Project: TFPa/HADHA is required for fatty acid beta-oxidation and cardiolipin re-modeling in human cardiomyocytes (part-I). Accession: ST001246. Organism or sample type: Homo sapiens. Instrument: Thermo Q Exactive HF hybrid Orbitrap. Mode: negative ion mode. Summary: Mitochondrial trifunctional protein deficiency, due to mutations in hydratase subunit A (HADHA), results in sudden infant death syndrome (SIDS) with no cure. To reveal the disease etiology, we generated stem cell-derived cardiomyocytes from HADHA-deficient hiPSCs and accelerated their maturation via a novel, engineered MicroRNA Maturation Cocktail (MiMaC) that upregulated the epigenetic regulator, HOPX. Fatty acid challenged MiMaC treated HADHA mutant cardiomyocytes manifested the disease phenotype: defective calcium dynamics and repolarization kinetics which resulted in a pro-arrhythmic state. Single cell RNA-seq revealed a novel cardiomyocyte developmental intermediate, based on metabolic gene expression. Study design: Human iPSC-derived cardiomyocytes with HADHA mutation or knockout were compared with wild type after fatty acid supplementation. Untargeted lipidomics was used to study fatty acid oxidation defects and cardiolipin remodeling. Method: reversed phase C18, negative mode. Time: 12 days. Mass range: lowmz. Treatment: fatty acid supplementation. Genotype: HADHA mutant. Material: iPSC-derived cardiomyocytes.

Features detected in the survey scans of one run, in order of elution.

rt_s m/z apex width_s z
30 475.197 1.3e6 3 1
32 429.080 4.0e6 2 1
32 339.265 1.5e7 2 1
33 487.198 1.2e6 3 1
34 157.122 1.5e6 3 1
35 277.181 2.0e6 3 1
36 265.148 5.1e6 2 1
36 116.927 1.7e6 3 -
36 449.174 4.9e6 2 1
36 297.153 3.7e6 2 1
36 158.974 3.5e6 5 1
36 100.932 2.3e6 3 -
36 476.193 1.7e6 2 1
38 146.965 1.4e6 6 -
39 367.244 1.4e6 2 1
40 429.192 2.2e6 2 1
40 145.049 1.2e6 3 -
40 473.218 1.0e9 2 1
40 459.203 3.2e8 2 1
40 827.402 2.9e7 2 1
40 391.289 2.0e7 3 1
40 377.273 1.2e7 3 1
40 118.304 1.1e7 2 -
40 279.124 8.4e6 3 1
40 118.307 5.3e6 2 -
40 114.800 3.5e6 2 -
40 118.555 3.3e6 2 -
40 489.212 2.2e6 3 1
40 339.145 1.8e6 3 -
40 114.803 1.7e6 2 -
40 118.558 1.6e6 2 -
40 495.201 1.4e6 2 -
40 474.253 1.4e6 1 -
40 311.169 1.3e8 2 1
40 449.174 7.6e7 3 1
40 413.197 5.6e6 3 1
40 116.927 3.5e6 6 -
40 100.932 2.8e6 4 -
40 217.002 2.6e6 41 -
40 476.193 2.3e6 4 -
40 279.163 1.8e6 2 -
40 365.118 1.6e6 3 -
40 133.065 1.5e6 2 -
40 271.228 1.3e6 2 -
41 445.200 9.9e6 2 1
41 293.212 1.8e6 1 -
41 431.184 8.7e6 2 1
41 421.155 7.0e6 2 1
41 448.174 3.9e6 2 -
41 309.174 1.6e6 2 -
42 273.092 2.4e6 2 -
42 269.212 1.4e6 3 1
43 239.158 2.2e6 2 -
43 299.180 1.4e6 2 -
43 285.164 1.3e6 1 -
44 325.184 2.4e7 2 1
44 339.200 4.4e6 1 1
44 293.179 3.3e6 2 1
44 487.234 2.1e6 1 1
44 271.228 2.0e6 1 -
50 325.184 1.6e6 5 1
51 116.927 1.2e6 23 -
55 146.965 1.6e6 16 -
58 146.965 1.5e6 6 -
60 339.200 2.4e6 6 1
66 146.965 1.6e6 4 -
70 528.273 2.0e6 3 1
71 158.974 2.0e6 21 -
71 100.932 1.3e6 5 -
72 464.278 1.4e7 4 1
75 251.202 1.2e6 5 1
80 205.159 7.7e6 4 1
80 554.346 7.7e6 4 1
80 540.331 1.7e6 4 1
80 301.217 1.5e6 4 1
80 599.321 1.2e6 5 1
86 281.249 3.2e6 4 1
86 484.365 1.6e6 4 1
86 227.201 5.5e6 4 1
86 141.016 4.0e6 20 -
87 212.065 1.3e6 13 -
89 580.363 1.3e6 4 1
92 327.233 3.0e6 4 1
92 141.016 3.9e6 3 -
94 436.283 3.7e6 4 1
95 158.975 2.1e6 13 -
95 146.965 1.5e6 18 -
99 253.217 3.7e6 4 1
100 568.362 1.0e7 3 1
100 554.347 2.2e6 3 1
102 462.299 2.1e6 4 1
103 303.233 7.7e7 4 1
104 100.932 1.5e6 3 -
109 100.932 1.3e6 5 -
110 279.233 1.7e7 4 1
114 100.932 1.4e6 5 -
115 437.291 4.1e6 4 1
115 329.249 3.6e6 6 1
115 423.276 1.5e6 4 1
119 100.932 1.4e6 6 -
121 146.965 1.6e6 17 -
123 100.932 1.2e6 4 -
123 582.378 1.1e7 3 1
123 568.362 2.2e6 3 1
126 480.310 5.7e6 4 1
127 100.932 1.5e6 3 -
127 305.249 5.4e6 4 1
128 141.016 3.9e6 3 -
128 146.965 1.4e6 20 -
128 100.932 1.3e6 3 -
133 258.252 6.4e7 3 1
133 337.236 1.6e6 3 1
133 301.238 1.5e6 3 1
134 255.233 1.8e8 3 1
134 511.473 1.2e6 3 1
134 100.932 1.7e6 5 -
135 305.249 1.9e7 4 1
136 100.932 1.5e6 7 -
143 389.291 2.6e6 4 1
143 464.315 4.0e6 4 1
145 331.264 1.4e7 3 1
146 695.313 3.4e7 4 1
146 681.297 8.0e6 4 1
146 698.288 5.7e6 4 1
146 671.268 5.1e6 3 1
146 917.548 1.4e6 3 1
147 281.248 1.1e8 4 1
148 100.932 2.8e6 11 -
148 339.233 6.7e6 4 1
151 389.291 3.7e7 3 1
151 375.275 8.3e6 3 1
151 365.246 3.0e6 3 1
152 100.932 2.0e6 3 -
154 415.307 3.4e6 4 1
154 401.291 1.2e6 4 1
157 100.932 1.6e6 5 -
160 307.264 4.2e6 4 1
160 146.965 1.4e6 17 -
162 415.307 1.9e6 3 1
163 100.932 1.5e6 5 -
163 269.249 2.8e6 4 1
166 242.176 9.9e6 3 1
166 157.122 4.6e6 3 1
166 100.932 2.0e6 3 -
169 100.932 1.9e6 4 -
169 403.307 1.0e7 3 1
169 389.291 3.4e6 3 1
170 379.262 1.2e6 3 1
172 100.932 1.7e6 2 -
175 242.176 1.3e7 3 1
175 157.122 7.6e6 3 1
175 100.932 4.2e6 4 -
176 333.280 1.2e6 3 1
176 367.244 3.9e6 4 1
177 403.306 1.4e8 3 1
177 389.291 4.2e7 3 1
177 379.262 1.6e7 3 1
177 269.249 2.1e6 3 1
177 100.826 1.5e6 3 -
177 116.927 1.3e6 6 -
177 100.932 3.2e6 5 -
179 373.296 1.3e6 3 1
181 333.280 1.4e7 2 1
185 158.975 6.7e6 55 -
185 116.927 1.7e6 2 -
186 443.302 1.8e6 4 1
187 283.264 4.7e8 3 1
187 457.317 2.5e7 3 1
187 433.273 1.2e7 3 1
187 365.267 6.8e6 3 1
187 329.270 4.2e6 3 1
187 567.536 4.0e6 2 1
187 589.518 2.3e6 3 1
187 635.292 2.2e6 2 1
187 351.252 2.2e6 3 1
187 367.244 1.1e7 4 1
187 615.539 4.0e6 3 1
188 394.263 2.2e6 4 -
188 393.278 8.0e6 2 1
189 417.322 3.2e7 2 1
189 403.306 1.4e7 2 1
190 509.331 1.7e6 2 1
191 146.965 1.6e6 5 -
192 309.280 2.0e7 3 1
193 141.016 5.7e6 151 -
193 667.589 1.3e6 2 1
193 331.268 2.0e6 2 -
193 100.826 1.8e6 3 -
194 417.322 7.4e8 2 1
194 403.306 1.6e8 3 1
194 393.278 8.9e7 2 1
194 391.289 1.8e7 14 1
194 104.330 8.1e6 2 -
194 100.932 4.3e6 2 -
194 104.332 3.9e6 2 -
194 116.927 2.3e6 3 -
194 104.581 2.2e6 2 -
194 367.244 7.7e6 4 1
194 377.273 5.1e6 11 -
194 491.360 1.7e6 5 1
